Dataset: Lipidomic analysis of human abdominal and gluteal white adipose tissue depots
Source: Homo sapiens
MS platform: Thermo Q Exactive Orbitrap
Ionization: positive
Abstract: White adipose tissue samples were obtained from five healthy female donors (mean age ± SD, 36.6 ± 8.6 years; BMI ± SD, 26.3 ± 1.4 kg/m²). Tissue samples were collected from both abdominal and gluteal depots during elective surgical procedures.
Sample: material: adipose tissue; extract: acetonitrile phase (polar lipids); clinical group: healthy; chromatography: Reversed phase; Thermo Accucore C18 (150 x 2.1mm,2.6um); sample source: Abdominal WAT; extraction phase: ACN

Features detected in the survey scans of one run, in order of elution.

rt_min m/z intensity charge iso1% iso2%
13.96 903.6560 1.8e5 1 58 -
13.96 756.5922 1.7e5 1 57 -
14.00 385.2352 7.1e4 - - -
14.00 867.7858 6.4e4 - - -
14.00 494.8311 6.3e4 - - -
14.00 257.1001 6.2e4 - - -
14.05 946.7237 5.1e5 1 59 -
14.05 646.6152 2.4e5 - - -
14.05 668.5975 2.2e5 - - -
14.05 968.7036 1.7e5 - - -
14.05 687.2034 7.6e4 - - -
14.09 726.6252 1.5e5 1 47 -
14.09 797.6267 1.4e5 - - -
14.09 486.3802 7.0e4 - - -
14.14 920.7128 6.4e5 1 65 -
14.14 792.6724 1.2e5 - - -
14.14 483.3427 7.2e4 - - -
14.18 816.6490 3.7e5 1 54 -
14.23 272.9450 1.2e5 - - -
14.23 614.8202 7.6e4 - - -
14.27 827.7021 3.9e5 1 62 -
14.27 766.6566 1.7e5 1 52 -
14.27 794.7235 6.5e4 - - -
14.27 637.9709 6.3e4 - - -
14.32 740.6413 1.6e5 - - -
14.32 791.6355 1.1e5 - - -
14.36 685.5386 1.5e5 - - -
14.36 681.4207 1.4e5 - - -
14.36 774.6019 1.2e5 - - -
14.36 647.3860 8.2e4 - - -
14.36 665.4617 8.1e4 - - -
14.36 880.7612 7.4e4 - - -
14.36 400.1821 7.0e4 - - -
14.41 877.6397 5.6e5 1 53 -
14.41 945.6267 2.7e5 1 52 -
14.41 680.5836 1.9e5 - - -
14.41 867.6100 1.5e5 - - -
14.41 1013.6140 1.1e5 - - -
14.41 522.3859 8.2e4 - - -
14.45 620.5992 4.2e5 - - -
14.45 365.2782 9.8e4 - - -
14.45 261.0929 7.7e4 - - -
14.45 514.4106 7.2e4 - - -
14.45 359.2056 6.9e4 - - -
14.50 483.6479 1.1e5 - - -
14.50 358.8546 1.0e5 - - -
14.50 281.2118 6.4e4 - - -
14.54 464.8955 7.4e4 - - -
14.54 494.8311 6.4e4 - - -
14.59 782.5846 3.5e5 - - -
14.59 787.5426 2.4e5 - - -
14.59 765.5576 2.0e5 - - -
14.59 267.2325 6.0e4 - - -
14.59 330.0092 5.7e4 - - -
14.63 784.6679 2.6e5 - - -
14.63 806.6499 1.7e5 - - -
14.68 356.9103 7.5e4 - - -
14.68 317.8861 6.3e4 - - -
14.72 964.7390 3.8e5 1 60 -
14.72 637.4695 7.8e4 - - -
14.72 521.9931 7.3e4 - - -
14.72 687.2036 6.5e4 - - -
14.72 558.4371 6.1e4 - - -
14.72 553.4609 6.0e4 - - -
14.72 754.6564 5.9e4 - - -
14.77 360.1511 6.7e4 - - -
14.77 538.5402 6.5e4 - - -
14.77 773.5475 6.3e4 - - -
14.77 269.1753 6.0e4 - - -
14.81 838.8396 6.6e4 - - -
14.81 483.3426 6.4e4 - - -
14.86 365.1061 3.2e5 - - -
14.90 904.7625 7.0e4 - - -
14.90 725.4702 5.9e4 - - -
14.90 839.7535 5.5e4 - - -
14.99 758.6074 1.6e5 - - -
14.99 293.1740 5.4e4 - - -
14.99 499.9059 5.3e4 - - -
15.04 879.8213 6.1e4 - - -
15.08 638.6574 4.1e5 1 46 -
15.08 631.5552 1.1e5 - - -
15.12 823.6682 6.4e5 1 49 12
15.12 640.5889 1.0e5 - - -
15.12 891.6562 9.4e4 - - -
15.12 521.6587 6.7e4 - - -
15.12 363.3111 5.9e4 - - -
15.21 497.4255 6.0e4 - - -
15.21 372.0668 6.0e4 - - -
15.21 365.2783 5.4e4 - - -
15.26 619.5288 2.4e5 - - -
15.26 614.5732 1.3e5 - - -
15.26 521.9930 5.6e4 - - -
15.26 701.4111 5.5e4 - - -
15.26 363.9305 5.4e4 - - -
15.30 974.7529 1.3e5 - - -
15.30 302.2332 6.1e4 - - -
15.35 648.6307 1.6e5 - - -
15.35 385.1788 1.2e5 - - -
15.35 340.9320 6.4e4 - - -
15.35 680.5847 5.8e4 - - -
15.35 474.3436 5.6e4 - - -
15.35 777.8146 5.4e4 - - -
15.35 252.0506 4.9e4 - - -
15.39 841.7210 8.1e4 - - -
15.39 261.0929 5.8e4 - - -
15.39 257.1000 5.7e4 - - -
15.43 948.7449 2.7e5 1 65 -
15.43 708.6150 1.6e5 1 51 -
15.43 713.5713 1.1e5 - - -
15.43 483.3428 6.9e4 - - -
15.43 754.6569 6.8e4 - - -
15.43 415.1068 5.1e4 - - -
15.48 891.7862 6.6e4 - - -
15.48 558.5109 5.9e4 - - -
15.48 363.2940 5.7e4 - - -
15.52 682.5998 3.2e5 1 52 -
15.52 537.5731 2.0e5 - - -
15.52 504.8606 9.6e4 - - -
15.52 408.9200 6.7e4 - - -
15.57 757.6124 1.8e5 - - -
15.57 687.5552 1.7e5 - - -
15.57 287.2418 5.5e4 - - -
15.62 724.9680 6.5e4 - - -
15.66 773.6258 8.2e4 - - -
15.71 656.5836 3.6e5 1 42 -
15.71 782.5854 2.3e5 - - -
15.71 787.5401 2.1e5 - - -
15.71 661.5394 1.6e5 - - -
15.71 483.9824 9.6e4 - - -
15.75 665.4620 6.3e4 - - -
15.75 359.2056 5.8e4 - - -
15.75 684.5781 5.0e4 - - -
15.80 622.6148 3.0e5 - - -
15.80 648.6308 2.8e5 - - -
15.80 670.6137 2.5e5 - - -
15.80 644.5967 2.3e5 - - -
15.80 905.6703 1.8e5 1 54 -
15.80 973.6588 8.1e4 - - -
15.80 267.2325 7.2e4 - - -
15.80 319.2253 5.6e4 - - -
15.93 521.6585 7.4e4 - - -
15.93 659.4836 6.6e4 - - -
15.93 271.1903 5.8e4 - - -
15.98 696.6137 6.6e4 - - -
15.98 372.0666 5.6e4 - - -
16.11 345.2644 5.9e4 - - -
16.11 761.2216 5.8e4 - - -
16.11 295.2126 5.3e4 - - -
16.15 829.7178 2.8e5 1 55 -
16.15 285.2986 6.0e4 - - -
16.20 980.2800 4.6e5 1 95 80
16.20 474.9416 5.9e4 - - -
16.20 787.8430 5.9e4 - - -
16.24 372.1670 5.8e4 - - -
16.24 507.8602 5.3e4 - - -
16.29 907.7796 7.2e4 - - -
16.29 363.2942 6.0e4 - - -
16.33 684.6146 1.5e5 - - -
16.38 363.3111 6.3e4 - - -
16.42 261.0930 5.7e4 - - -
16.46 724.9682 8.3e4 - - -
16.46 359.2055 6.6e4 - - -
16.46 255.1960 6.4e4 - - -
16.46 863.7545 6.3e4 - - -
16.51 689.5705 9.4e4 - - -
16.51 904.7617 8.1e4 - - -
16.51 888.7670 7.2e4 - - -
16.51 834.2412 5.7e4 - - -
16.55 736.6462 1.4e5 - - -
16.55 741.6031 1.1e5 - - -
16.55 371.1021 5.8e4 - - -
16.60 710.6308 1.9e5 1 46 -
16.60 715.5867 1.2e5 - - -
16.64 647.5598 1.7e5 - - -
16.64 895.7395 9.3e4 - - -
16.64 319.2251 6.2e4 - - -
16.64 572.8489 5.7e4 - - -
16.64 275.2011 5.1e4 - - -
16.69 908.7920 6.9e4 - - -
16.69 269.1754 6.7e4 - - -
16.69 330.0091 6.3e4 - - -
16.69 363.2532 6.3e4 - - -
16.69 315.2730 5.5e4 - - -
16.73 408.2308 6.7e4 - - -
16.73 916.7986 6.4e4 - - -
16.73 881.7633 5.3e4 - - -
16.73 457.2742 5.0e4 - - -
16.77 371.1633 2.6e5 - - -
16.77 425.1353 1.5e5 - - -
16.77 257.1371 8.1e4 - - -
16.77 685.6182 7.8e4 - - -
16.77 281.2118 6.9e4 - - -
16.77 592.5424 6.6e4 - - -
16.77 369.2643 6.5e4 - - -
16.77 494.8312 5.8e4 - - -
16.77 623.3051 5.5e4 - - -
16.82 585.5298 6.5e4 - - -
16.86 317.1155 9.5e4 - - -
16.91 888.7674 7.3e4 - - -
16.91 267.1589 6.5e4 - - -
16.91 837.7377 5.7e4 - - -
16.91 261.2219 5.4e4 - - -
16.95 565.6042 2.1e5 - - -
16.95 587.5857 1.0e5 - - -
16.95 486.3801 6.2e4 - - -
16.95 335.2213 5.1e4 - - -
17.00 439.3164 7.1e4 - - -
17.00 453.3990 6.4e4 - - -
17.00 383.3165 5.7e4 - - -
17.04 737.5749 2.0e5 - - -
17.04 732.6185 1.6e5 - - -
17.04 672.6281 1.6e5 - - -
17.04 650.6462 1.6e5 - - -
17.04 557.4459 5.5e4 - - -
17.09 1055.3003 4.3e5 1 86 58
17.09 1054.2993 3.8e5 - - -
17.09 724.6466 7.1e4 - - -
17.09 328.2573 7.0e4 - - -
17.09 372.0669 6.2e4 - - -
17.09 863.7539 6.0e4 - - -
17.09 578.0413 6.0e4 - - -
17.09 356.9105 5.1e4 - - -
17.09 875.7909 5.1e4 - - -
17.13 698.6298 6.8e4 - - -
17.13 598.5070 6.3e4 - - -
17.13 507.8605 5.9e4 - - -
17.13 640.5885 5.7e4 - - -
17.18 287.2419 5.9e4 - - -
17.18 445.6373 5.8e4 - - -
17.18 567.8934 5.2e4 - - -
17.22 295.2129 5.4e4 - - -
17.27 575.8490 5.9e4 - - -
17.27 302.2332 5.3e4 - - -
17.31 908.7915 6.5e4 - - -
17.36 415.1067 5.0e4 - - -
17.45 738.6623 2.2e5 1 52 -
17.45 744.6214 9.0e4 - - -
17.49 680.5841 6.1e4 - - -
17.49 474.3434 5.7e4 - - -
17.54 790.6936 1.6e5 1 59 -
17.54 795.6497 1.4e5 - - -
17.54 571.4291 7.2e4 - - -
17.58 764.6775 2.5e5 1 54 24
17.58 712.6460 2.1e5 1 55 -
17.58 717.6018 1.7e5 1 42 -
17.58 286.9589 6.4e4 - - -
17.58 481.2853 4.9e4 - - -
17.63 743.6176 1.7e5 - - -
17.63 251.1642 5.1e4 - - -
17.67 769.6336 2.3e5 1 45 -
17.67 821.6649 1.2e5 - - -
17.67 476.3306 6.6e4 - - -
17.67 881.7628 6.3e4 - - -
17.71 553.4610 5.8e4 - - -
17.71 261.0930 5.8e4 - - -
17.71 588.5527 5.7e4 - - -
17.76 578.3750 7.3e4 - - -
17.76 408.2311 6.5e4 - - -
17.76 424.8983 6.1e4 - - -
17.76 522.3861 5.5e4 - - -
17.76 363.2941 5.5e4 - - -
17.76 526.3618 5.5e4 - - -
17.76 289.1789 5.3e4 - - -
17.80 879.7488 6.7e4 - - -
17.80 631.8103 5.5e4 - - -
17.85 1128.3190 3.7e5 1 113 108
17.85 665.4618 6.4e4 - - -
17.85 907.7793 5.5e4 - - -
17.85 287.2420 5.2e4 - - -
17.89 637.4696 7.5e4 - - -
17.89 514.4104 6.5e4 - - -
17.94 842.7251 8.0e4 - - -
17.94 753.6810 7.1e4 - - -
17.94 383.3164 5.6e4 - - -
17.94 507.8604 5.1e4 - - -
18.02 593.4433 6.6e4 - - -
18.02 252.2042 5.0e4 - - -
18.07 341.2691 5.8e4 - - -
18.07 263.1649 5.5e4 - - -
18.07 640.5887 5.2e4 - - -
18.11 429.8443 5.9e4 - - -
18.11 371.1021 5.5e4 - - -
18.16 754.6200 6.2e4 - - -
18.20 752.6778 1.3e5 - - -
18.20 726.6619 8.5e4 - - -
18.20 285.2986 5.7e4 - - -
18.20 369.2642 5.6e4 - - -
18.20 295.2129 5.4e4 - - -
18.20 721.5787 5.0e4 - - -
18.25 757.6337 9.3e4 - - -
18.25 261.2219 4.9e4 - - -
18.29 783.6498 1.1e5 - - -
18.29 507.1390 8.0e4 - - -
18.29 558.4372 6.9e4 - - -
18.29 360.1509 5.2e4 - - -
18.33 778.6933 1.4e5 1 44 -
18.33 439.3162 8.6e4 - - -
18.33 615.4565 7.8e4 - - -
18.33 701.2572 5.2e4 - - -
18.33 335.2214 5.2e4 - - -
18.38 804.7099 8.9e4 - - -
18.38 297.2067 5.2e4 - - -
18.42 561.1108 7.1e4 - - -
18.42 571.4289 6.8e4 - - -
18.47 476.3306 6.9e4 - - -
18.47 345.2644 6.2e4 - - -
18.51 557.4460 7.4e4 - - -
18.51 490.3757 6.7e4 - - -
18.51 659.4833 5.7e4 - - -
18.56 269.1753 6.5e4 - - -
18.56 888.7667 6.4e4 - - -
18.56 408.9196 5.6e4 - - -
18.60 771.6488 5.2e5 1 51 16
18.60 839.6541 1.2e5 1 72 -
18.60 493.1231 1.1e5 - - -
18.60 880.7609 9.2e4 - - -
18.60 847.7595 7.9e4 - - -
18.60 879.7493 6.4e4 - - -
18.64 315.2728 5.5e4 - - -
18.69 922.7719 8.3e4 1 75 -
18.69 372.1669 5.6e4 - - -
18.69 285.2987 5.5e4 - - -
18.73 797.6645 5.9e5 1 54 20
18.73 844.7408 4.4e5 1 58 -
18.73 740.6775 3.8e5 1 47 -
18.73 849.6962 3.5e5 1 58 19
18.73 745.6329 3.4e5 1 43 -
18.73 909.7534 9.9e4 - - -
18.73 813.6394 9.0e4 - - -
18.73 904.7967 7.7e4 - - -
18.73 865.6689 7.4e4 - - -
18.73 464.3751 6.9e4 - - -
18.73 665.4618 6.8e4 - - -
18.73 918.8125 6.5e4 - - -
18.73 302.2332 5.2e4 - - -
18.78 341.2690 6.3e4 - - -
18.78 505.3918 6.1e4 - - -
18.82 252.0507 5.9e4 - - -
18.82 582.8634 5.2e4 - - -
18.87 426.8426 6.8e4 - - -
18.87 328.2572 5.4e4 - - -
18.91 896.7705 4.2e5 1 68 25
18.91 901.7274 3.6e5 1 58 17
18.91 378.9012 1.0e5 - - -
18.91 917.7012 7.6e4 - - -
18.91 429.8444 5.4e4 - - -
18.95 532.3862 6.6e4 - - -
18.95 261.0929 5.8e4 - - -
18.95 267.2325 4.9e4 - - -
19.00 755.6960 9.1e4 - - -
19.00 786.6030 6.5e4 - - -
19.00 293.1739 5.8e4 - - -
19.00 754.6228 5.7e4 - - -
19.00 490.3755 5.7e4 - - -
19.04 870.7571 4.3e5 1 59 20
19.04 251.1643 5.9e4 - - -
19.09 875.7122 3.5e5 1 62 -
19.09 558.4371 6.2e4 - - -
19.13 371.3276 6.5e4 - - -
19.13 400.8283 6.3e4 - - -
19.13 396.9077 5.6e4 - - -
19.13 427.2464 5.1e4 - - -
19.18 1142.3712 3.4e5 1 93 101
19.18 439.3165 5.8e4 - - -
19.22 504.8603 6.9e4 - - -
19.22 592.5426 6.5e4 - - -
19.22 363.2942 5.6e4 - - -
19.22 369.4293 5.4e4 - - -
19.22 295.2128 5.3e4 - - -
19.26 837.6950 9.9e4 - - -
19.26 281.2118 6.9e4 - - -
19.26 637.4695 6.7e4 - - -
19.26 863.7542 5.8e4 - - -
19.31 754.6927 1.7e5 - - -
19.31 759.6487 1.6e5 - - -
19.31 289.1788 5.7e4 - - -
19.31 623.3050 5.3e4 - - -
19.31 426.8427 4.8e4 - - -
19.35 832.7406 1.3e5 - - -
19.35 365.2784 6.1e4 - - -
19.35 275.2010 5.3e4 - - -
19.35 615.5800 5.3e4 - - -
19.40 780.7088 2.8e5 1 60 -
19.40 785.6646 2.5e5 1 56 -
19.40 922.7873 9.2e4 - - -
19.40 593.4432 7.9e4 - - -
19.40 369.2643 6.0e4 - - -
19.40 285.2988 5.2e4 - - -
19.44 806.7248 2.7e5 1 57 -
19.44 811.6807 2.4e5 1 58 -
19.44 927.7432 8.8e4 - - -
19.44 340.9313 6.0e4 - - -
19.44 402.8254 5.4e4 - - -
19.49 593.5993 5.6e4 - - -
19.53 837.7377 7.2e4 - - -
19.53 464.8954 6.8e4 - - -
19.53 474.3437 5.6e4 - - -
19.53 429.8443 5.4e4 - - -
19.57 640.5884 6.0e4 - - -
19.57 532.3854 5.9e4 - - -
